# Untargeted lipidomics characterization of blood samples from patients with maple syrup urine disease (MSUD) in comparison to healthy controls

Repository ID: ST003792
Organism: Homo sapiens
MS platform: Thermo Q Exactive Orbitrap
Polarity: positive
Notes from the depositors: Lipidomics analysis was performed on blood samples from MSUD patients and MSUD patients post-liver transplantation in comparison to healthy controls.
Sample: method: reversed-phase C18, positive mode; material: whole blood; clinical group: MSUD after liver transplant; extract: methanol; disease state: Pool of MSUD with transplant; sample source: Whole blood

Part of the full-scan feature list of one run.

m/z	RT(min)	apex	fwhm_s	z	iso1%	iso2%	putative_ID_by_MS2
650.4749	2.37	7.2e5	5	1	42	-	PC 26:0, C34H68NO8P [M+H]+
984.5558	2.37	6.6e5	4	1	53	19
338.3413	2.39	8.2e6	5	1	23	-
679.3629	2.39	6.1e6	4	1	38	-
776.5774	2.39	5.8e6	9	1	46	12
638.3365	2.39	4.2e6	4	-	-	-
153.1386	2.41	1.0e6	86	1	10	-	C9H17N2+
774.5628	2.43	1.1e7	15	1	47	-
719.5688	2.43	1.1e6	4	1	43	-	C39H79N2O7P [M+H]+
139.1229	2.43	1.0e6	76	-	-	-	C8H15N2+
661.5273	2.43	9.7e5	4	-	-	-	C36H73N2O6P [M+H]+
734.5318	2.43	9.3e5	9	1	40	12
808.5114	2.43	8.3e5	6	1	48	-	PS 38:6, C44H74NO10P [M+H]+
832.6155	2.43	5.7e5	9	1	45	-	C49H87NO7P+
441.2972	2.43	4.9e5	6	1	28	-
419.3152	2.45	5.4e6	8	1	29	5	C26H43O4+
477.3684	2.45	1.1e6	8	1	32	6
732.5167	2.45	1.1e6	9	1	47	-	C39H75NO9P+
852.5589	2.45	1.0e6	4	-	-	-	PI 34:2, C43H79O13P [M+NH4]+
784.5470	2.45	5.9e5	13	1	45	-
506.4205	2.45	5.3e5	8	1	35	-
760.5469	2.45	4.4e5	13	1	42	-
599.5027	2.45	3.9e5	4	-	-	-
457.2711	2.45	3.5e5	8	1	29	-
834.5269	2.47	1.3e6	6	1	70	-
784.5109	2.47	9.1e5	4	1	47	-	PS 36:4, C42H74NO10P [M+H]+
717.5534	2.47	6.8e5	5	-	-	-
687.5429	2.47	4.1e5	4	-	-	-	SM 33:2;O2, C38H75N2O6P [M+H]+
810.5268	2.50	5.7e6	6	1	50	-
800.5786	2.50	5.5e6	9	1	48	-
902.5740	2.50	6.6e5	5	1	50	-	C47H85NO13P+
824.5777	2.50	6.1e5	6	1	55	-	C46H83NO9P+
758.5316	2.50	5.5e5	22	1	45	-
878.5727	2.50	3.5e5	5	1	54	-
675.5427	2.52	4.4e7	5	1	42	10	SM 32:1;O2, C37H75N2O6P [M+H]+
786.5255	2.52	6.5e5	6	1	41	-
826.5937	2.52	5.5e5	13	1	49	-
433.3308	2.52	4.2e5	9	1	37	-
552.1961	2.52	4.1e5	4	1	43	-
858.6302	2.52	3.4e5	6	1	59	-	C51H89NO7P+
678.5059	2.54	1.3e6	4	-	-	-	PC 28:0, C36H72NO8P [M+H]+
798.5263	2.54	5.3e5	4	1	46	-
738.5054	2.54	3.5e5	9	-	-	-
701.5581	2.56	3.4e7	5	1	44	-	SM 34:2;O2, C39H77N2O6P [M+H]+
690.5063	2.56	2.8e6	4	1	42	-
762.5268	2.56	2.5e6	4	1	42	-	PS 34:1, C40H76NO10P [M+H]+
801.5501	2.56	1.4e6	5	1	48	-
825.6464	2.56	1.4e6	8	1	51	-
704.5211	2.56	1.2e6	5	1	40	-	PC 30:1, C38H74NO8P [M+H]+
714.5055	2.56	8.7e5	5	1	45	-
575.5025	2.56	5.8e5	6	1	43	-
854.5736	2.56	4.7e5	4	1	47	-
740.5203	2.56	4.2e5	6	-	-	-
799.6305	2.56	4.2e5	11	1	44	-
836.5420	2.58	2.2e7	5	1	52	-
904.5892	2.58	5.9e6	4	1	57	-
802.5936	2.58	4.2e6	8	1	48	-
829.6766	2.58	4.1e6	6	1	50	17
678.5616	2.58	1.4e6	4	-	-	-
778.5365	2.58	7.0e5	5	1	53	-	PC 36:6, C44H76NO8P [M+H]+
828.6077	2.58	3.4e5	11	1	44	23
812.5424	2.60	5.3e7	5	1	49	19
689.5582	2.60	3.5e7	5	1	44	10
730.5370	2.60	1.0e7	4	1	42	11
788.5426	2.60	5.4e6	5	1	45	-	PS 36:2, C42H78NO10P [M+H]+
627.5337	2.60	2.2e6	5	1	49	-
754.5369	2.60	2.1e6	5	1	44	-
429.3721	2.60	1.6e6	5	-	-	-	C29H49O2+
721.5839	2.60	1.4e6	5	1	41	-
727.5736	2.60	1.2e6	5	-	-	-	SM 36:3;O2, C41H79N2O6P [M+H]+
880.5895	2.60	8.2e5	5	1	48	-	PI 36:2, C45H83O13P [M+NH4]+
834.5242	2.60	8.1e5	5	-	-	-
716.5213	2.60	7.0e5	6	1	42	-
804.5525	2.60	6.8e5	6	1	49	-	C46H78NO8P [M+H]+
383.3302	2.60	4.9e5	9	-	-	-
603.5337	2.60	3.8e5	5	-	-	-
838.5566	2.62	1.4e7	5	1	50	15
827.6620	2.62	7.4e6	5	1	54	-
447.3463	2.62	3.3e6	6	1	33	6
719.5686	2.62	2.7e6	5	1	46	-	C39H79N2O7P [M+H]+
826.5575	2.62	1.2e6	4	1	50	14
505.3994	2.62	3.8e5	5	-	-	-
756.5524	2.64	1.2e7	6	1	48	-
780.5524	2.64	8.5e6	6	1	50	-
715.5735	2.64	1.2e6	5	-	-	-	SM 35:2;O2, C40H79N2O6P [M+H]+
907.6067	2.64	5.2e5	4	-	-	-
792.5511	2.64	4.9e5	4	-	-	-
712.4906	2.64	3.4e5	5	-	-	-
764.5428	2.66	3.0e6	4	-	-	-
692.5215	2.66	2.6e6	5	1	42	11	C37H75NO8P+
577.5180	2.66	7.0e5	5	1	44	-	DG 34:1, C37H70O5 [M+H-H2O]+
703.5734	2.68	2.5e8	5	1	43	11
862.6233	2.68	3.8e6	4	1	55	100	Hex2Cer 34:1;O2, C46H87NO13 [M+H]+
744.5524	2.68	3.6e6	6	1	44	-	C41H79NO8P+
445.1193	2.68	3.0e6	5	1	31	23
725.5552	2.68	2.1e6	5	-	-	-
788.5190	2.68	7.5e5	4	1	45	-
1487.1425	2.68	3.9e5	5	-	-	-
790.5579	2.71	1.4e7	5	-	-	-
462.1458	2.71	8.1e6	5	1	36	21
706.5372	2.71	7.9e6	5	1	44	-	PC 30:0, C38H76NO8P [M+H]+
840.5729	2.71	6.6e6	4	1	51	15
738.5053	2.71	2.4e6	5	1	37	-	PE 36:5, C41H72NO8P [M+H]+
776.5797	2.71	7.9e5	5	1	39	-
719.5400	2.71	5.8e5	5	-	-	-
806.5678	2.73	1.2e8	5	1	52	22	PC 38:6, C46H80NO8P [M+H]+
732.5522	2.73	7.1e7	5	-	-	-
729.5890	2.73	3.3e7	5	1	45	-	SM 36:2;O2, C41H81N2O6P [M+H]+
770.5668	2.73	3.3e6	5	1	50	-
840.6196	2.73	2.1e6	4	1	50	-
714.5058	2.73	1.1e6	5	1	44	-
794.5649	2.73	9.4e5	5	-	-	-
866.6318	2.73	7.1e5	6	-	-	-
616.1750	2.73	6.4e5	5	-	-	-
708.5982	2.73	5.9e5	4	-	-	-
758.5677	2.75	5.9e8	4	1	47	-
782.5675	2.75	1.8e8	5	1	50	-
761.5767	2.75	1.4e7	4	-	-	-
717.5889	2.75	9.7e6	5	1	47	-	SM 35:1;O2, C40H81N2O6P [M+H]+
816.6198	2.75	4.7e6	4	1	49	-
832.5830	2.75	4.1e6	5	1	59	-
369.3509	2.75	2.7e6	5	1	32	-	C27H45+
189.6395	2.75	1.0e6	4	-	-	-
1463.1482	2.75	9.1e5	5	-	-	-
755.6048	2.75	7.7e5	5	-	-	-	SM 38:3;O2, C43H83N2O6P [M+H]+
804.5476	2.75	6.5e5	5	1	62	-
820.5229	2.75	3.8e5	6	-	-	-
764.5204	2.77	1.5e7	5	1	47	-
720.5522	2.77	3.1e6	8	1	45	9	PC 31:0, C39H78NO8P [M+H]+
722.5106	2.77	2.6e6	4	-	-	-	C41H73NO7P+
690.5054	2.77	1.4e6	5	-	-	-
700.5703	2.77	9.9e5	5	-	-	-	HexCer 34:1;O2, C40H77NO8 [M+H]+
784.5824	2.79	1.1e8	6	1	49	-
740.5214	2.79	3.4e7	5	1	45	-
746.5680	2.79	6.9e6	5	1	45	-
605.5496	2.79	3.8e5	9	-	-	-
766.5373	2.81	3.4e7	4	1	48	-	C43H77NO8P+
716.5215	2.81	1.7e7	4	1	43	10	C39H75NO8P+
796.5828	2.81	3.2e6	5	1	51	-
842.6358	2.81	1.2e6	4	-	-	-
734.5681	2.83	1.4e8	5	1	45	11
731.6050	2.83	6.5e7	5	1	46	12	C41H84N2O6P+
742.5360	2.83	1.8e7	5	1	46	-	C41H77NO8P+
768.5875	2.83	1.4e7	4	1	48	29	PC O-36:4, C44H82NO7P [M+H]+
772.5833	2.83	1.2e7	5	1	49	-
748.5264	2.83	1.1e7	5	1	48	-	C43H75NO7P+
742.5730	2.83	7.7e6	6	1	46	-
766.5726	2.83	6.8e6	4	1	48	-
792.5876	2.83	2.5e6	5	1	50	-
756.5503	2.83	1.5e6	5	1	42	-
1476.0931	2.83	1.1e6	4	-	-	-
818.5989	2.83	1.0e6	4	1	60	-	PC O-40:7, C48H84NO7P [M+H]+
704.5223	2.83	6.7e5	5	-	-	-
693.5446	2.83	4.7e5	6	-	-	-
695.5617	2.83	4.1e5	5	-	-	-
807.6345	2.83	3.8e5	7	-	-	-
760.5833	2.85	4.6e8	4	1	46	12	C42H82NO8P [M+H]+
794.6036	2.85	9.1e6	5	1	46	-	PC O-38:5, C46H84NO7P [M+H]+
774.5414	2.85	4.8e6	5	1	55	-	C45H77NO7P+
798.5385	2.85	1.4e6	4	1	47	-
818.6370	2.85	1.3e6	6	1	38	-
754.5357	2.85	7.1e5	4	1	40	-
724.5261	2.87	2.1e7	4	1	45	17
536.1643	2.87	1.4e7	4	1	45	30
834.5986	2.87	1.2e7	5	1	54	-
757.6206	2.87	7.8e6	5	1	47	-	SM 38:2;O2, C43H85N2O6P [M+H]+
783.6357	2.87	4.3e6	5	1	50	-	C45H87N2O6P [M+H]+
700.5257	2.87	2.4e6	4	-	-	-
692.5213	2.87	1.7e6	5	-	-	-	PE 32:0, C37H74NO8P [M+H]+
798.5968	2.87	1.5e6	6	1	54	-
1335.8479	2.87	8.3e5	4	-	-	-
786.5990	2.89	2.9e8	5	1	49	-
810.5987	2.89	6.6e7	5	1	52	-	PC 38:4, C46H84NO8P [M+H]+
718.5371	2.89	6.3e7	5	1	43	11
750.5417	2.89	2.6e7	5	1	47	-
836.6130	2.89	6.6e6	6	1	52	-
748.5837	2.89	4.8e6	5	1	46	-
792.5521	2.89	4.6e6	5	1	44	-
745.6210	2.89	2.3e6	7	-	-	-
1478.1124	2.89	1.8e6	4	1	78	34
196.6472	2.89	5.3e5	7	-	-	-
1470.0789	2.89	4.5e5	5	-	-	-
825.5558	2.89	4.4e5	4	-	-	-
768.5524	2.91	4.5e7	5	1	47	13
744.5525	2.91	3.4e7	4	1	46	11
774.5991	2.91	1.5e7	5	1	47	-
809.6513	2.91	6.5e6	5	1	45	-
844.6524	2.91	1.5e6	5	1	44	-
812.6136	2.93	5.6e7	5	1	51	14
746.6041	2.93	3.6e7	4	1	46	-
720.5886	2.93	1.5e7	4	1	46	12	PC O-32:0, C40H82NO7P [M+H]+
744.5881	2.93	1.1e7	5	1	46	-
794.5671	2.93	6.6e6	5	1	49	-
738.5420	2.93	2.2e6	4	-	-	-
820.6190	2.93	2.0e6	5	1	49	-
429.3720	2.93	1.6e6	5	-	-	-	C29H49O2+
771.6366	2.93	1.4e6	5	-	-	-
764.5569	2.93	1.0e6	5	-	-	-	PC O-36:6, C44H78NO7P [M+H]+
870.6684	2.93	7.8e5	5	-	-	-
827.6623	2.93	7.8e5	4	-	-	-
824.6111	2.93	4.9e5	5	-	-	-	C47H87NO8P+
804.6606	2.93	4.8e5	5	-	-	-
740.5538	2.93	3.8e5	4	-	-	-
762.5990	2.96	7.0e7	5	1	47	12	PC 34:0, C42H84NO8P [M+H]+
759.6362	2.96	4.1e7	4	1	49	12
776.5574	2.96	2.5e7	5	1	51	-
702.5419	2.96	2.1e7	4	1	41	11
796.6192	2.96	1.2e7	5	1	49	15
1337.8653	2.96	6.0e6	4	1	74	-
1311.8493	2.96	3.1e6	7	1	77	37
1354.8919	2.96	2.8e6	4	1	80	-
822.6347	2.96	2.0e6	7	1	52	-
800.6143	2.96	1.9e6	5	-	-	-	C45H86NO8P [M+H]+
732.5534	2.96	1.8e6	4	1	44	-	C40H79NO8P+
1328.8759	2.96	1.6e6	4	-	-	-
918.7355	2.96	4.0e5	11	1	59	-
788.6146	2.98	1.8e8	5	1	50	14	C44H87NO8P+
752.5576	2.98	6.2e7	5	1	47	14
785.6518	2.98	5.3e7	5	1	50	-	SM 40:2;O2, C45H89N2O6P [M+H]+
772.6195	2.98	6.8e6	5	1	51	-	PC O-36:2, C44H86NO7P [M+H]+
838.6293	2.98	3.7e6	6	1	54	25
610.1833	2.98	2.6e6	4	1	52	-
846.6678	2.98	2.3e6	7	-	-	-
826.5707	2.98	5.2e5	4	-	-	-
735.6061	2.98	3.8e5	5	-	-	-
811.6672	3.00	1.1e8	5	1	53	-	SM 42:3;O2, C47H91N2O6P [M+H]+
778.5728	3.00	1.9e7	5	1	51	-	C45H80NO7P [M+H]+
537.5346	3.00	1.4e7	4	-	-	-
728.5576	3.00	8.2e6	5	1	46	-	C41H79NO7P+
796.5836	3.00	4.2e6	4	1	52	13	C45H83NO8P+
815.6332	3.00	3.9e6	5	1	31	-
677.5492	3.00	9.2e5	4	-	-	-
720.5524	3.00	7.9e5	5	-	-	-
833.6489	3.00	7.8e5	6	-	-	-	C47H91N2NaO6P+
848.6500	3.00	5.9e5	7	1	55	-
746.5687	3.02	2.9e7	5	1	46	12
773.6523	3.02	1.2e7	4	-	-	-	SM 39:1;O2, C44H89N2O6P [M+H]+
831.6933	3.02	3.7e6	4	1	52	-	C47H96N2O7P+
837.6823	3.02	3.1e6	5	1	54	-
772.5836	3.02	2.3e6	5	1	45	-
532.4389	3.02	2.1e6	5	1	33	-
634.5395	3.02	1.5e6	5	1	48	-
716.5578	3.02	1.2e6	5	-	-	-	C40H79NO7P+
766.5739	3.02	1.1e6	5	1	46	-
1134.7860	3.02	1.1e6	5	1	66	-
714.6027	3.02	1.0e6	5	1	52	30
383.3302	3.02	8.9e5	7	1	31	-	C27H43O+
776.6139	3.02	8.8e5	9	1	61	-
515.4124	3.02	8.3e5	5	-	-	-
804.5882	3.02	7.6e5	6	1	53	-
920.7523	3.02	5.9e5	9	1	54	-
550.2169	3.02	5.2e5	4	1	46	-
799.6678	3.04	2.5e7	5	1	50	-	C46H92N2O6P+
748.6205	3.04	1.4e7	5	1	45	12	PC O-34:0, C42H86NO7P [M+H]+
663.4531	3.04	5.4e6	4	1	44	-	Tris(2,4-di-tert-butylphenyl)phosphate, C42H63O4P [M+H]+
680.4793	3.04	3.7e6	4	1	48	-
972.7330	3.04	3.4e6	6	1	62	-
764.5737	3.04	2.4e6	4	-	-	-
829.6780	3.04	2.1e6	5	1	54	-
825.6844	3.04	1.9e6	4	-	-	-	C48H94N2O6P+
367.3354	3.04	1.2e6	9	1	25	-
802.6305	3.04	1.1e6	5	-	-	-	PC 37:1, C45H88NO8P [M+H]+
679.5652	3.04	8.6e5	9	-	-	-
712.5862	3.04	6.4e5	9	1	47	-
803.6633	3.04	6.3e5	5	-	-	-
1361.8599	3.04	5.7e5	7	-	-	-
550.6277	3.04	4.3e5	5	1	42	-
780.5889	3.06	1.5e7	5	1	49	19
1339.8815	3.06	7.1e6	5	1	74	31
774.6345	3.06	4.7e6	6	1	53	-	PC O-36:1, C44H88NO7P [M+H]+
1356.9080	3.06	3.9e6	6	1	69	35
610.5398	3.06	2.2e6	4	1	38	-
824.6496	3.06	1.6e6	6	1	43	-	PC O-40:4, C48H90NO7P [M+H]+
558.4877	3.06	9.0e5	5	1	49	-
264.2682	3.06	5.5e5	5	1	26	-
1365.8983	3.06	4.7e5	6	-	-	-
866.6620	3.06	4.6e5	5	-	-	-
813.6829	3.08	4.0e8	5	1	53	-	SM 42:2;O2, C47H93N2O6P [M+H]+
787.6677	3.08	1.3e8	5	1	51	14
730.5734	3.08	1.1e7	5	1	49	17
184.0731	3.08	4.0e6	26	1	6	-	C5H15NO4P+
835.6648	3.08	3.5e6	6	1	54	-
816.6464	3.08	3.3e6	4	1	45	-
636.5552	3.08	2.9e6	4	1	44	-	DG 36:3, C39H70O5 [M+NH4]+
871.7365	3.08	1.8e6	4	1	45	-
850.6674	3.08	1.6e6	5	1	34	-
851.6378	3.08	1.2e6	8	1	47	-
809.6505	3.08	1.0e6	5	-	-	-
203.4183	3.08	6.3e5	4	-	-	-
185.0572	3.08	6.0e5	5	-	-	-
684.2013	3.08	6.0e5	5	1	54	65
159.0415	3.08	5.8e5	19	-	-	-
845.7209	3.08	5.8e5	4	-	-	-
839.6984	3.10	1.4e7	5	1	55	-
565.5660	3.10	1.2e7	4	1	39	-
1136.8014	3.10	1.9e6	5	1	64	29
876.6823	3.10	1.5e6	5	1	62	-	PC O-44:6, C52H94NO7P [M+H]+
826.6651	3.10	1.4e6	6	-	-	-	PC O-40:3, C48H92NO7P [M+H]+
756.5896	3.10	1.3e6	5	1	43	-	C43H83NO7P+
806.6041	3.10	1.2e6	5	1	59	-
842.6613	3.10	7.7e5	6	1	58	-
832.6196	3.10	5.4e5	4	-	-	-	C49H87NO7P+
801.6838	3.12	4.7e7	4	1	53	15
827.6991	3.12	8.4e6	6	-	-	-
624.2354	3.12	2.5e6	4	1	55	35
833.7065	3.12	1.6e6	9	1	46	-
852.6821	3.12	1.0e6	8	1	57	-	PC O-42:4, C50H94NO7P [M+H]+
810.6835	3.12	4.7e5	4	-	-	-
974.7489	3.14	5.0e6	5	1	60	-	C54H104NO13+
831.6936	3.14	3.1e6	4	1	55	-
639.5745	3.14	1.8e6	5	-	-	-
776.6519	3.14	1.7e6	5	1	48	14
808.6200	3.14	1.2e6	5	1	43	-
1367.9133	3.14	9.6e5	6	-	-	-
1384.9380	3.14	6.0e5	5	-	-	-
339.2891	3.14	5.7e5	5	-	-	-	C21H39O3+
902.6979	3.14	5.3e5	5	1	50	-
313.2733	3.14	3.7e5	8	-	-	-
764.6386	3.14	3.6e5	4	-	-	-
646.6126	3.16	7.5e6	4	1	49	-
878.6982	3.16	2.4e6	6	1	54	29
816.7820	3.16	1.3e6	6	-	-	-
758.6048	3.16	1.1e6	5	1	43	20
818.6647	3.16	5.1e5	4	-	-	-
758.2225	3.16	4.5e5	6	1	57	-
815.6989	3.18	4.0e8	5	1	53	15
841.7144	3.18	2.0e7	5	1	54	-	SM 44:2;O2, C49H97N2O6P [M+H]+
837.6807	3.18	4.3e6	5	1	48	-
873.7521	3.18	2.2e6	5	1	50	-
854.6977	3.18	1.8e6	5	1	54	-
853.6536	3.18	1.3e6	5	-	-	-
870.6926	3.18	1.1e6	6	1	63	-
844.6772	3.18	1.0e6	5	-	-	-	PC 40:1, C48H94NO8P [M+H]+
784.6195	3.18	7.5e5	6	1	50	-
834.6359	3.18	7.3e5	5	-	-	-
810.6363	3.18	5.8e5	5	-	-	-	C47H89NO7P+
203.9222	3.18	5.6e5	8	-	-	-
904.7131	3.18	5.5e5	6	1	59	-
277.2160	3.18	4.2e5	5	-	-	-	C18H29O2+
773.6513	3.18	3.8e5	5	-	-	-
698.6073	3.21	1.7e7	6	1	49	13	C45H80NO4+
698.2543	3.21	5.2e6	5	1	66	49
663.5706	3.21	1.6e6	6	1	41	-
295.2265	3.21	6.8e5	6	-	-	-
681.5797	3.21	4.2e5	6	-	-	-
896.7101	3.21	4.2e5	4	-	-	-	PC 44:3, C52H98NO8P [M+H]+
829.7149	3.23	1.5e7	5	1	53	14
622.6132	3.23	1.1e7	4	1	46	-
369.3513	3.23	9.7e6	6	-	-	-	C27H45+
696.5921	3.23	5.3e6	8	1	52	-
739.6339	3.23	3.3e6	5	1	47	13
904.7587	3.23	3.0e6	9	1	63	-
878.7423	3.23	1.6e6	6	1	58	-
293.2108	3.23	1.6e6	6	-	-	-
768.6863	3.23	1.6e6	5	1	57	-
737.6185	3.23	1.3e6	6	1	51	-
679.5652	3.23	1.2e6	5	1	50	-
876.7270	3.23	8.1e5	6	1	55	-
264.2684	3.23	8.0e5	5	-	-	-
782.7026	3.23	6.9e5	5	-	-	-
719.5374	3.23	5.8e5	6	1	54	-
722.6071	3.23	4.4e5	6	1	51	-
945.7875	3.23	4.1e5	10	-	-	-
371.3579	3.23	4.0e5	6	-	-	-
704.5681	3.23	3.9e5	4	-	-	-
648.6286	3.25	4.1e7	4	1	47	-
630.6181	3.25	1.1e7	4	-	-	-
674.6444	3.25	2.0e6	4	-	-	-	Cer 44:3;O2, C44H83NO3 [M+H]+
856.7138	3.25	1.9e6	4	1	57	-	PC O-42:2, C50H98NO7P [M+H]+
902.7430	3.25	1.2e6	5	1	56	-
930.7739	3.25	8.1e5	10	1	64	-
812.6501	3.25	6.9e5	5	-	-	-
786.6367	3.25	6.5e5	5	-	-	-
843.7308	3.27	3.0e7	5	1	55	16	SM 44:1;O2, C49H99N2O6P [M+H]+
772.2734	3.27	6.6e6	4	1	74	59
906.7741	3.27	6.3e6	6	1	61	21
636.6289	3.27	3.3e6	4	-	-	-
666.6392	3.27	2.2e6	5	1	45	-	C42H84NO4+
872.7087	3.27	2.0e6	5	1	59	16	C50H98NO8P [M+H]+
880.7580	3.27	1.2e6	5	1	58	18
668.6545	3.27	1.1e6	4	-	-	-
865.7125	3.27	7.8e5	6	-	-	-
898.7245	3.27	7.2e5	5	1	58	23	PC 44:2, C52H100NO8P [M+H]+
947.8033	3.27	6.6e5	5	-	-	-
766.6699	3.27	6.1e5	6	-	-	-
932.7899	3.29	2.2e6	5	1	60	-
836.7330	3.29	4.9e5	10	1	57	-
650.6445	3.31	2.8e7	5	1	47	13
632.6341	3.31	7.2e6	4	1	45	17	Cer 42:1;O2, C42H83NO3 [M+H-H2O]+
676.6601	3.31	2.5e6	5	1	50	-
672.6263	3.31	1.1e6	5	-	-	-
737.7488	3.31	7.4e5	5	-	-	-
654.5819	3.31	6.1e5	6	-	-	-
658.6493	3.31	5.6e5	4	-	-	-	Cer 44:2;O2, C44H85NO3 [M+H-H2O]+
751.7644	3.31	4.4e5	4	-	-	-
834.7179	3.31	4.3e5	6	1	55	-
637.5560	3.31	3.9e5	5	-	-	-
367.3361	3.33	8.3e6	10	1	31	-
647.4591	3.33	7.6e6	4	1	49	-
647.5763	3.33	2.8e6	5	-	-	-
